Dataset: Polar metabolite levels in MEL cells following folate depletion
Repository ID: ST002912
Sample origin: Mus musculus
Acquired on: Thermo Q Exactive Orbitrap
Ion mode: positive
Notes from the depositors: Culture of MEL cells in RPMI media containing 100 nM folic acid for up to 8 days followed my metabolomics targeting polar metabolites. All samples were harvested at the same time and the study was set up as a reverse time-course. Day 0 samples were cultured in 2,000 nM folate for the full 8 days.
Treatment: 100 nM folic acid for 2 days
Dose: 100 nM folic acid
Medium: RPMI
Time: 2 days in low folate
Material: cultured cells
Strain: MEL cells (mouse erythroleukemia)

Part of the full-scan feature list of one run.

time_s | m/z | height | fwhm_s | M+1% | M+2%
992 | 74.096 | 4.2e6 | 20 | - | -
1010 | 74.096 | 4.2e6 | 12 | - | -
1020 | 74.096 | 4.0e6 | 8 | - | -
1025 | 74.096 | 4.0e6 | 15 | - | -
1039 | 74.096 | 4.1e6 | 12 | - | -
1051 | 146.165 | 1.8e6 | 11 | - | -
1060 | 74.096 | 3.9e6 | 18 | - | -
1066 | 74.096 | 3.7e6 | 15 | - | -
1085 | 74.096 | 3.9e6 | 14 | - | -
1097 | 74.096 | 3.7e6 | 12 | - | -
1102 | 74.096 | 3.2e6 | 5 | - | -
1107 | 74.096 | 3.6e6 | 9 | - | -
1113 | 74.096 | 3.8e6 | 8 | - | -
1114 | 128.953 | 1.1e6 | 21 | - | -
1116 | 74.096 | 3.4e6 | 5 | - | -
1128 | 128.953 | 4.5e7 | 6 | - | -
1129 | 74.096 | 3.5e6 | 10 | - | -
1138 | 74.096 | 3.4e6 | 6 | - | -
1139 | 168.946 | 3.7e7 | 10 | - | -
1139 | 128.948 | 1.4e6 | 11 | - | -
1143 | 276.914 | 8.7e5 | 28 | - | -
1145 | 296.918 | 1.2e7 | 30 | 4 | -
1145 | 552.810 | 8.0e6 | 26 | - | -
1145 | 654.829 | 4.2e6 | 26 | - | -
1145 | 614.810 | 4.0e6 | 24 | - | -
1145 | 658.773 | 3.0e6 | 23 | 9 | -
1145 | 592.802 | 2.7e6 | 26 | 6 | -
1145 | 128.948 | 1.6e6 | 16 | - | -
1145 | 760.792 | 1.4e6 | 26 | - | -
1145 | 601.847 | 1.3e6 | 23 | - | -
1145 | 769.810 | 1.3e6 | 21 | - | -
1145 | 707.810 | 1.3e6 | 21 | - | -
1145 | 236.921 | 1.2e6 | 30 | - | -
1145 | 694.847 | 1.1e6 | 26 | - | -
1145 | 884.793 | 1.1e6 | 23 | - | -
1145 | 833.784 | 9.1e5 | 20 | - | -
1145 | 447.849 | 9.1e5 | 24 | - | -
1145 | 742.756 | 8.6e5 | 24 | - | -
1145 | 634.819 | 8.3e5 | 23 | - | -
1146 | 720.774 | 2.0e6 | 24 | - | -
1146 | 906.775 | 1.6e6 | 21 | - | -
1146 | 665.820 | 1.1e6 | 24 | - | -
1146 | 497.855 | 9.7e5 | 20 | - | -
1148 | 128.953 | 2.2e8 | 34 | 1 | 1
1148 | 234.917 | 8.4e7 | 31 | 2 | -
1148 | 318.899 | 2.1e7 | 29 | - | -
1148 | 446.846 | 1.7e7 | 24 | - | -
1148 | 676.810 | 3.6e6 | 26 | - | -
1148 | 74.096 | 3.2e6 | 14 | - | -
1148 | 698.792 | 2.9e6 | 26 | 12 | -
1148 | 358.918 | 2.5e6 | 31 | 7 | -
1148 | 685.828 | 1.6e6 | 23 | 17 | -
1148 | 643.837 | 1.3e6 | 24 | - | -
1148 | 804.757 | 1.3e6 | 23 | - | -
1148 | 581.837 | 1.2e6 | 23 | - | -
1148 | 811.802 | 1.1e6 | 23 | 22 | -
1148 | 340.881 | 3.3e7 | 27 | 4 | 2
1148 | 380.874 | 2.1e7 | 26 | 4 | -
1148 | 314.902 | 1.5e6 | 24 | 4 | -
1149 | 274.910 | 5.9e7 | 28 | 2 | -
1149 | 168.946 | 4.3e7 | 24 | - | -
1149 | 402.882 | 1.1e7 | 27 | - | -
1149 | 424.864 | 1.1e7 | 26 | - | -
1149 | 486.838 | 8.4e6 | 23 | 6 | 5
1149 | 486.864 | 6.9e6 | 26 | - | -
1149 | 570.846 | 5.6e6 | 26 | - | -
1149 | 464.882 | 5.4e6 | 27 | 6 | -
1149 | 252.928 | 5.4e6 | 28 | - | -
1149 | 380.900 | 5.3e6 | 28 | - | -
1149 | 508.846 | 5.0e6 | 25 | - | -
1149 | 530.828 | 4.9e6 | 23 | - | -
1149 | 208.938 | 4.8e6 | 30 | - | -
1149 | 592.828 | 4.8e6 | 24 | 9 | -
1149 | 632.846 | 4.1e6 | 26 | - | -
1149 | 636.792 | 3.9e6 | 24 | - | -
1149 | 548.865 | 3.7e6 | 26 | 9 | -
1149 | 716.829 | 2.8e6 | 27 | - | -
1149 | 738.811 | 2.3e6 | 26 | - | -
1149 | 822.793 | 2.1e6 | 23 | - | -
1149 | 358.892 | 2.0e6 | 26 | - | -
1149 | 212.936 | 1.8e6 | 31 | - | -
1149 | 800.811 | 1.8e6 | 24 | 13 | -
1149 | 782.774 | 1.7e6 | 24 | - | -
1149 | 727.820 | 1.5e6 | 23 | 14 | -
1149 | 696.819 | 1.4e6 | 21 | - | -
1149 | 780.801 | 1.1e6 | 23 | - | -
1149 | 764.737 | 1.1e6 | 24 | - | -
1149 | 623.828 | 1.1e6 | 21 | - | -
1149 | 844.774 | 1.1e6 | 21 | - | -
1149 | 541.819 | 1.0e6 | 22 | - | -
1149 | 826.738 | 9.1e5 | 24 | - | -
1149 | 864.783 | 8.9e5 | 23 | - | -
1149 | 559.855 | 8.4e5 | 24 | - | -
1150 | 698.765 | 9.2e5 | 23 | - | -
1150 | 853.793 | 8.7e5 | 23 | - | -
1150 | 749.801 | 8.3e5 | 24 | 26 | -
1152 | 128.957 | 1.4e6 | 31 | - | -
1152 | 610.864 | 1.2e6 | 27 | - | -
1152 | 539.847 | 9.9e5 | 17 | - | -
1152 | 928.757 | 8.5e5 | 24 | - | -
